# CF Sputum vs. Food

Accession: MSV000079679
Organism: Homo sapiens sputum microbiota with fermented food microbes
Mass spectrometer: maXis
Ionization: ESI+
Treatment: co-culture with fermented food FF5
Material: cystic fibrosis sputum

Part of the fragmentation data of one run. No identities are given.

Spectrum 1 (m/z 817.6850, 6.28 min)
[105.9132 = 79, 184.0747 = 1000, 184.1044 = 76, 185.0740 = 108, 239.8653 = 73, 296.0721 = 61, 299.0656 = 58, 338.9160 = 68, 371.2101 = 72, 383.1815 = 62, 383.9524 = 64, 401.0350 = 63, 431.0129 = 82, 454.9502 = 70, 455.1877 = 75, 483.1558 = 120, 492.9999 = 55, 554.9370 = 75, 585.8881 = 57, 613.4623 = 86, 624.2622 = 73, 633.5837 = 129, 634.5876 = 70, 675.6339 = 58, 759.6274 = 79, 768.3910 = 56, 799.6758 = 64, 815.8333 = 63]

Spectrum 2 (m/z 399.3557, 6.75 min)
[86.1055 = 101, 95.0824 = 207, 107.0475 = 92, 108.8858 = 84, 109.0996 = 91, 121.0673 = 106, 123.1210 = 92, 132.1046 = 89, 141.0870 = 86, 144.0872 = 86, 161.1302 = 80, 172.1369 = 209, 178.8862 = 81, 206.0726 = 94, 223.0624 = 83, 239.2254 = 98, 259.9861 = 91, 264.2683 = 92, 287.0775 = 83, 296.2931 = 1000, 296.3527 = 104, 297.2998 = 356, 311.1938 = 87, 331.2167 = 91, 343.1964 = 121, 361.1887 = 101, 379.3152 = 104, 380.3153 = 83]

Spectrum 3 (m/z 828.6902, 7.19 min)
[99.0481 = 31, 126.0543 = 37, 140.1559 = 44, 184.0731 = 1000, 184.1197 = 33, 185.0788 = 97, 264.2671 = 51, 266.2804 = 32, 296.7465 = 38, 365.2294 = 35, 366.1506 = 32, 420.9046 = 32, 457.4385 = 32, 458.8042 = 32, 475.9261 = 31, 601.2446 = 30, 630.6215 = 132, 631.6348 = 44, 648.6376 = 56, 687.6324 = 73, 689.6467 = 84, 709.5253 = 35, 762.3148 = 31]

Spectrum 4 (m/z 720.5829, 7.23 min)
[137.1363 = 156, 139.0378 = 167, 183.1329 = 130, 184.0735 = 1000, 185.0743 = 250, 206.0837 = 117, 239.2313 = 132, 267.2799 = 121, 279.0542 = 124, 293.2070 = 135, 319.2328 = 141, 333.1982 = 113, 349.2136 = 132, 351.2410 = 111, 353.2594 = 115, 371.1714 = 113, 377.2354 = 115, 395.2793 = 141, 421.1894 = 135, 421.2279 = 124, 463.2765 = 132, 501.1094 = 158, 574.5540 = 115, 578.5155 = 124, 579.5359 = 180, 580.5317 = 176, 582.5386 = 121, 605.5382 = 150]

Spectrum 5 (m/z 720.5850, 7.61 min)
[94.8712 = 119, 109.0996 = 111, 125.9382 = 86, 144.0658 = 105, 164.9158 = 93, 184.0732 = 1000, 185.0766 = 97, 282.2781 = 89, 294.2178 = 86, 348.2600 = 88, 361.2210 = 99, 363.2943 = 96, 365.2611 = 93, 366.1491 = 91, 375.2501 = 86, 379.2500 = 88, 381.2385 = 111, 398.2137 = 88, 496.5284 = 85, 505.8335 = 88, 527.1280 = 100, 530.8037 = 88, 577.5200 = 104, 579.5327 = 232, 580.5344 = 184, 605.5466 = 94, 617.6298 = 108, 720.5857 = 96]

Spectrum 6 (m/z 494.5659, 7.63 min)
[85.0646 = 130, 107.0475 = 109, 114.0929 = 144, 135.0748 = 130, 136.0585 = 137, 137.1272 = 104, 184.0677 = 153, 211.0619 = 218, 218.0028 = 107, 225.0888 = 141, 270.3079 = 146, 273.1291 = 95, 277.9299 = 125, 282.1178 = 116, 289.1594 = 127, 301.1525 = 148, 309.1455 = 144, 321.2359 = 107, 322.2628 = 118, 329.9590 = 146, 330.2877 = 125, 333.2349 = 139, 337.7971 = 155, 354.3029 = 111, 379.2849 = 148, 447.3039 = 151, 492.2367 = 137, 494.5653 = 1000]

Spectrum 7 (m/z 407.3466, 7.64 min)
[107.0846 = 89, 124.9986 = 178, 141.0539 = 94, 151.1780 = 106, 154.9407 = 87, 159.0628 = 111, 164.1495 = 101, 166.0626 = 87, 184.0738 = 1000, 185.0859 = 124, 196.1226 = 96, 196.2089 = 109, 224.1682 = 97, 229.1570 = 96, 241.1817 = 91, 250.2299 = 116, 264.2680 = 322, 277.1914 = 99, 289.8663 = 112, 300.1736 = 109, 324.2463 = 89, 353.1328 = 106, 359.2586 = 128, 361.2409 = 87, 362.2380 = 114, 400.2433 = 99, 405.2508 = 128, 405.2958 = 114]

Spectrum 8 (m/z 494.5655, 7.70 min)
[67.9836 = 102, 123.1188 = 89, 135.0748 = 73, 142.9513 = 74, 164.9348 = 76, 167.1299 = 89, 172.0847 = 109, 178.0178 = 84, 203.1410 = 92, 209.1975 = 70, 239.0102 = 86, 242.2822 = 89, 246.1057 = 95, 251.0481 = 84, 255.2418 = 82, 270.0823 = 86, 273.1389 = 77, 293.1685 = 109, 319.2296 = 77, 321.2377 = 128, 327.2419 = 93, 349.2808 = 71, 365.2177 = 73, 373.2004 = 86, 378.3175 = 74, 395.3231 = 73, 492.2674 = 82, 494.5669 = 1000]

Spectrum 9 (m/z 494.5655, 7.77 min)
[125.0720 = 65, 158.9927 = 54, 161.1101 = 74, 163.1527 = 60, 169.0733 = 84, 184.0706 = 55, 185.1266 = 69, 187.0219 = 87, 192.0656 = 56, 195.9696 = 91, 200.0816 = 88, 206.0955 = 60, 233.1676 = 67, 233.9392 = 59, 237.1670 = 61, 277.2180 = 60, 321.2343 = 65, 323.2522 = 61, 347.1964 = 56, 362.8438 = 58, 377.2167 = 67, 387.1610 = 74, 391.3221 = 67, 434.3459 = 68, 437.1842 = 66, 442.8174 = 62, 467.1102 = 64, 494.5648 = 1000]

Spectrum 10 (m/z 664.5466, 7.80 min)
[123.9140 = 92, 186.0713 = 96, 204.0825 = 81, 247.2575 = 103, 252.2730 = 103, 264.2717 = 373, 265.2717 = 82, 277.8633 = 86, 282.2812 = 102, 306.8639 = 120, 319.2182 = 140, 320.3027 = 98, 321.2395 = 591, 322.2405 = 150, 323.1824 = 85, 329.2440 = 102, 341.2874 = 83, 349.2916 = 120, 365.3009 = 83, 366.2974 = 1000, 367.2972 = 392, 367.3377 = 89, 371.2173 = 83, 377.1620 = 86, 389.2831 = 99, 446.8707 = 82, 622.6087 = 95, 661.4733 = 85]

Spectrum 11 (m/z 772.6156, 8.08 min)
[87.0617 = 68, 98.9808 = 63, 127.0583 = 63, 133.0838 = 70, 138.0505 = 72, 164.9194 = 59, 165.1774 = 80, 177.0722 = 60, 184.0731 = 1000, 185.0773 = 96, 186.0743 = 106, 204.0867 = 67, 255.2386 = 62, 264.2710 = 61, 309.3065 = 68, 350.2585 = 70, 366.1393 = 69, 421.2282 = 65, 429.2648 = 59, 481.3206 = 63, 599.1116 = 73, 612.5905 = 59, 614.6328 = 66, 631.5621 = 96, 632.5638 = 67, 633.5752 = 108, 676.6520 = 66, 714.5532 = 60]

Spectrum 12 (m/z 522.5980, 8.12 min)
[83.0600 = 84, 103.0506 = 109, 111.0834 = 128, 137.0996 = 109, 147.1243 = 99, 149.1445 = 88, 164.9378 = 105, 184.0736 = 109, 225.1431 = 109, 226.0746 = 111, 226.2540 = 92, 237.1522 = 94, 251.1591 = 105, 256.9158 = 94, 301.2051 = 90, 305.2654 = 111, 307.2239 = 103, 313.1685 = 92, 322.2601 = 99, 346.2829 = 99, 408.0408 = 101, 422.2974 = 99, 425.1248 = 120, 461.2056 = 84, 479.2790 = 90, 480.2761 = 94, 506.5684 = 86, 522.5998 = 1000]

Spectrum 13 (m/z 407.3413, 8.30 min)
[85.1030 = 122, 86.0924 = 101, 104.1042 = 106, 107.0474 = 121, 125.1362 = 114, 135.1116 = 99, 171.9906 = 98, 176.1556 = 99, 184.0740 = 1000, 210.0146 = 98, 238.1901 = 106, 264.2670 = 787, 265.2719 = 174, 266.2940 = 103, 287.0939 = 101, 307.2191 = 126, 337.1758 = 124, 345.1171 = 106, 347.2401 = 103, 359.2887 = 109, 361.2748 = 258, 364.2985 = 96, 366.1866 = 101, 373.2191 = 114, 405.1611 = 106, 405.2699 = 151, 405.3009 = 184, 405.3852 = 200]

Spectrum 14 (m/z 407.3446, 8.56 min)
[92.9275 = 64, 95.0854 = 72, 111.1123 = 56, 124.9990 = 72, 133.0834 = 65, 149.0225 = 83, 150.0702 = 69, 163.1448 = 98, 166.1008 = 58, 184.0740 = 1000, 185.0768 = 145, 209.1871 = 62, 216.9384 = 59, 217.2371 = 82, 224.1708 = 72, 263.2008 = 57, 264.2670 = 555, 265.2706 = 188, 316.2952 = 63, 326.2104 = 65, 335.2914 = 68, 360.7295 = 56, 361.2281 = 67, 361.2672 = 117, 392.3798 = 56, 405.2548 = 60, 405.2956 = 66, 405.3321 = 145]

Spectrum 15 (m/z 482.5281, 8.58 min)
[107.0555 = 133, 109.1014 = 88, 121.0626 = 118, 125.1027 = 99, 126.0472 = 99, 137.1245 = 88, 139.0727 = 114, 142.9937 = 99, 146.1174 = 99, 150.0311 = 90, 176.0813 = 123, 180.1108 = 100, 184.0700 = 213, 226.2528 = 223, 228.2245 = 90, 254.2795 = 234, 259.2808 = 95, 265.2749 = 104, 268.2952 = 168, 308.2509 = 102, 351.2405 = 106, 435.2729 = 125, 436.1900 = 92, 457.1140 = 92, 457.2458 = 92, 464.5215 = 90, 464.7917 = 99, 482.5277 = 1000]

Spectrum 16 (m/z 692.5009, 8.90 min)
[118.0871 = 261, 225.9781 = 249, 230.1327 = 257, 283.2572 = 229, 295.1081 = 273, 305.2121 = 261, 310.3104 = 229, 340.1866 = 216, 353.2071 = 237, 363.2863 = 237, 375.2952 = 216, 377.3242 = 265, 391.2899 = 233, 401.2097 = 224, 407.2846 = 265, 408.3042 = 367, 417.2821 = 229, 421.2383 = 241, 421.2850 = 265, 461.2763 = 241, 552.5339 = 220, 560.3816 = 273, 577.5091 = 237, 596.4769 = 220, 677.1686 = 229, 688.6213 = 224, 690.3450 = 212, 692.4974 = 1000]

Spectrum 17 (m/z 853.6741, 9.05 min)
[125.0028 = 184, 126.0630 = 178, 164.0083 = 242, 184.0716 = 1000, 185.0854 = 163, 204.0846 = 245, 205.0861 = 221, 225.1391 = 199, 264.2764 = 178, 265.2656 = 169, 292.3018 = 399, 432.2761 = 187, 437.2955 = 224, 456.3159 = 175, 475.2427 = 178, 485.3626 = 160, 495.5714 = 169, 499.2599 = 184, 512.5026 = 160, 589.0865 = 178, 637.0958 = 199, 658.6422 = 320, 670.6400 = 169, 795.6072 = 402, 850.6749 = 623, 851.6211 = 224, 851.6746 = 619, 853.6815 = 278]

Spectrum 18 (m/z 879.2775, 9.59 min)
[87.0950 = 73, 132.0993 = 72, 137.1316 = 73, 149.0564 = 63, 172.1170 = 75, 184.0724 = 225, 215.1822 = 64, 227.1998 = 135, 262.1922 = 70, 305.1633 = 69, 317.2184 = 64, 419.3105 = 63, 434.3945 = 64, 467.1477 = 78, 471.1074 = 1000, 472.1041 = 457, 473.1031 = 571, 473.1726 = 74, 474.1098 = 175, 475.0904 = 110, 482.5243 = 74, 488.3361 = 64, 510.5613 = 93, 521.3559 = 63, 690.6454 = 77, 691.6422 = 72, 859.8038 = 63, 877.6924 = 91]

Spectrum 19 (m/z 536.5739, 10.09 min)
[101.0739 = 298, 108.0800 = 256, 120.0890 = 269, 137.1243 = 260, 147.1173 = 302, 168.1098 = 252, 169.0389 = 244, 169.0958 = 248, 176.0152 = 244, 177.1642 = 281, 213.1136 = 285, 254.2810 = 273, 256.2614 = 256, 267.2110 = 339, 270.3264 = 438, 282.3134 = 347, 286.3100 = 620, 406.3694 = 240, 480.5038 = 248, 489.3636 = 244, 491.3576 = 264, 492.5475 = 492, 494.4568 = 335, 494.5235 = 293, 505.4516 = 244, 520.6833 = 248, 534.4235 = 339, 536.5723 = 1000]

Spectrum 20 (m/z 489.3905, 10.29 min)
[98.1202 = 714, 111.1153 = 705, 118.0913 = 533, 121.0977 = 514, 124.0859 = 1000, 133.0744 = 476, 143.0984 = 533, 161.1299 = 543, 166.0981 = 533, 170.0978 = 552, 177.1302 = 600, 180.1217 = 571, 180.1510 = 581, 211.1684 = 467, 239.1420 = 533, 270.3139 = 571, 321.2108 = 533, 337.3007 = 876, 357.2005 = 505, 416.2673 = 505, 443.3864 = 895, 445.3674 = 628, 445.4723 = 533, 454.4196 = 552, 487.3635 = 609, 487.4129 = 657, 487.4243 = 752, 489.3887 = 952]

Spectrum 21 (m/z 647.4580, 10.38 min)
[109.1078 = 87, 124.0884 = 87, 137.1015 = 63, 149.0930 = 66, 159.0250 = 86, 160.1526 = 68, 203.8328 = 69, 246.1742 = 64, 264.2674 = 863, 265.2700 = 174, 267.1176 = 73, 279.2303 = 71, 279.2635 = 82, 282.2815 = 242, 283.2815 = 104, 292.1889 = 70, 311.2946 = 73, 347.1740 = 84, 389.3853 = 67, 441.2895 = 310, 505.5515 = 67, 519.4973 = 67, 591.3889 = 94, 601.3808 = 69, 632.6359 = 105, 644.6182 = 132, 645.4207 = 67, 647.4568 = 1000]

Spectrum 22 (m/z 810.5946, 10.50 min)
[60.8871 = 33, 81.0718 = 36, 127.9000 = 38, 146.9797 = 104, 184.0729 = 1000, 184.1085 = 36, 185.0769 = 112, 207.9989 = 67, 264.2655 = 106, 306.2774 = 35, 309.2997 = 34, 363.2881 = 31, 390.3143 = 61, 422.2513 = 33, 436.2369 = 33, 474.3566 = 65, 510.5612 = 36, 605.5349 = 33, 627.5391 = 42, 628.5297 = 48, 632.6342 = 51, 675.6290 = 31, 750.5769 = 40, 751.5199 = 75, 794.7070 = 33, 808.6501 = 38, 808.7257 = 39, 810.5991 = 82]

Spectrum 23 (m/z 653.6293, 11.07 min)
[121.0980 = 48, 125.1342 = 57, 141.1650 = 54, 153.1692 = 41, 158.0891 = 41, 166.1139 = 53, 172.8131 = 42, 203.1780 = 48, 210.1273 = 41, 252.2668 = 161, 252.2952 = 44, 253.2728 = 80, 264.2688 = 1000, 265.2732 = 490, 266.2723 = 66, 282.2769 = 271, 283.2643 = 49, 283.2859 = 82, 284.2848 = 48, 285.3033 = 44, 300.2957 = 50, 323.1485 = 42, 356.2439 = 42, 506.3256 = 52, 616.6110 = 97, 617.6060 = 130, 633.6380 = 62, 634.6198 = 76]

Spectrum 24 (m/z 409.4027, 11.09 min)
[81.0682 = 324, 95.0824 = 351, 97.0972 = 335, 101.0663 = 287, 107.0867 = 356, 109.0975 = 394, 116.0483 = 277, 123.1145 = 309, 130.1625 = 378, 135.1156 = 495, 163.1146 = 277, 166.0550 = 314, 179.1469 = 309, 184.0724 = 1000, 185.1752 = 319, 191.0751 = 340, 199.1716 = 378, 210.2224 = 378, 217.1174 = 303, 237.1364 = 362, 242.2759 = 340, 250.1829 = 277, 264.2693 = 776, 277.2114 = 340, 329.2662 = 266, 363.2301 = 266, 389.3897 = 271, 407.2461 = 277]

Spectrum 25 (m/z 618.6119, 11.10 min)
[117.0570 = 138, 121.0980 = 122, 124.0935 = 122, 125.0849 = 164, 127.1144 = 206, 153.1643 = 129, 158.0991 = 131, 158.1591 = 134, 167.0966 = 131, 171.0928 = 134, 193.1028 = 126, 193.1608 = 124, 213.1139 = 157, 223.1634 = 136, 226.1817 = 131, 252.2655 = 246, 260.1433 = 148, 264.2663 = 1000, 265.2738 = 183, 266.2836 = 166, 277.2313 = 173, 291.2267 = 173, 321.2432 = 124, 347.2111 = 124, 445.4020 = 129, 481.2644 = 126, 590.5745 = 136, 602.3959 = 124]

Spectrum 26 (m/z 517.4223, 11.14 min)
[96.0872 = 310, 125.0809 = 335, 127.1525 = 413, 145.0697 = 400, 146.1059 = 394, 149.0568 = 355, 156.0935 = 484, 161.0799 = 348, 179.1018 = 368, 235.2546 = 406, 247.0456 = 316, 265.1043 = 368, 268.2986 = 323, 270.3225 = 374, 293.2029 = 394, 323.2415 = 381, 401.3698 = 348, 429.3600 = 316, 457.2431 = 406, 472.4096 = 323, 473.3952 = 619, 478.2560 = 387, 502.4329 = 361, 514.5299 = 658, 515.1326 = 348, 515.3713 = 697, 515.4520 = 897, 517.4166 = 1000]

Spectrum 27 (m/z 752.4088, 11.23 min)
[124.0860 = 65, 124.9998 = 91, 146.9868 = 78, 184.0719 = 329, 241.2316 = 72, 253.1886 = 91, 264.2687 = 132, 306.2732 = 65, 339.2937 = 87, 367.2880 = 65, 416.2851 = 71, 419.0191 = 65, 423.2780 = 74, 482.5393 = 70, 510.5666 = 65, 571.3251 = 65, 577.5325 = 77, 632.6453 = 78, 696.3456 = 88, 709.3827 = 1000, 709.5040 = 95, 710.3834 = 479, 710.4537 = 70, 711.3842 = 486, 712.3817 = 295, 712.5052 = 76, 713.3735 = 89, 750.5174 = 83]

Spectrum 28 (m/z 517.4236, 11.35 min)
[87.0803 = 292, 87.9134 = 297, 97.0986 = 365, 113.0591 = 286, 115.0398 = 312, 121.1002 = 307, 124.0868 = 323, 125.0831 = 328, 133.0839 = 344, 148.0730 = 271, 165.1220 = 297, 220.1153 = 297, 268.3083 = 281, 270.2461 = 349, 293.1857 = 323, 293.2163 = 307, 303.1671 = 286, 304.3120 = 333, 311.1273 = 297, 371.3252 = 292, 379.2346 = 307, 514.4172 = 339, 514.5779 = 375, 515.3483 = 396, 515.4376 = 599, 515.4727 = 333, 515.5308 = 328, 517.4272 = 1000]

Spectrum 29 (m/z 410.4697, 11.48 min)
[93.0695 = 130, 101.0682 = 134, 106.0626 = 142, 111.0789 = 170, 130.0626 = 125, 132.0995 = 217, 133.0838 = 151, 137.1341 = 146, 151.1144 = 115, 156.1405 = 108, 165.1135 = 119, 182.0774 = 117, 183.1922 = 110, 184.0726 = 359, 195.1216 = 115, 208.1953 = 149, 211.0734 = 146, 212.1059 = 113, 264.2719 = 195, 265.2788 = 125, 310.1671 = 146, 320.2674 = 136, 339.1501 = 108, 353.2111 = 123, 366.3772 = 130, 372.2218 = 121, 394.3199 = 123, 410.4706 = 1000]

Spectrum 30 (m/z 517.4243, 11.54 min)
[81.0666 = 392, 83.0835 = 253, 122.1021 = 273, 124.0893 = 423, 137.0949 = 258, 149.1347 = 356, 206.1272 = 258, 208.1269 = 253, 225.0385 = 299, 225.1131 = 278, 237.1459 = 258, 263.2275 = 268, 274.0766 = 263, 291.1204 = 268, 299.1591 = 268, 312.2122 = 335, 444.1785 = 371, 445.2936 = 283, 460.3902 = 392, 468.3964 = 340, 471.4177 = 268, 513.0265 = 304, 514.5355 = 624, 514.5838 = 268, 515.3552 = 397, 515.4490 = 1000, 515.5364 = 727, 517.4208 = 727]
